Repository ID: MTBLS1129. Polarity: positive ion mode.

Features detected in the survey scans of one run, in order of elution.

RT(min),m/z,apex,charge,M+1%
2.58,526.291,1.3e4,1,30
2.58,776.202,9.6e3,-,-
2.58,450.761,9.5e3,2,56
2.58,372.219,6.1e3,2,39
2.58,491.757,5.9e3,-,-
2.58,309.090,5.7e3,-,-
2.59,246.170,1.9e4,-,-
2.60,363.163,2.1e4,-,-
2.60,385.143,1.4e4,-,-
2.60,660.773,2.3e4,-,-
2.60,770.738,1.9e4,-,-
2.60,660.628,1.7e4,-,-
2.60,993.499,1.6e4,-,-
2.60,661.059,1.4e4,-,-
2.60,578.303,1.1e4,-,-
2.60,661.204,9.5e3,-,-
2.60,715.356,9.1e3,-,-
2.60,578.431,8.4e3,-,-
2.60,660.488,7.2e3,-,-
2.60,578.553,7.0e3,-,-
2.60,770.404,6.7e3,1,55
2.60,621.826,6.5e3,-,-
2.60,661.342,5.9e3,-,-
2.60,924.671,5.4e3,-,-
2.60,924.870,5.1e3,-,-
2.61,710.220,7.1e4,-,-
2.61,709.795,6.3e4,1,7
2.61,828.091,6.3e4,1,4
2.61,827.921,4.5e4,3,122
2.61,710.364,4.2e4,-,-
2.61,828.422,4.0e4,-,-
2.61,621.321,2.7e4,-,-
2.61,621.449,2.3e4,-,-
2.61,709.652,2.3e4,1,43
2.61,710.504,2.0e4,-,-
2.61,621.194,1.9e4,2,69
2.61,621.572,1.8e4,-,-
2.61,660.919,1.7e4,-,-
2.61,827.755,1.6e4,1,80
2.61,993.701,1.5e4,-,-
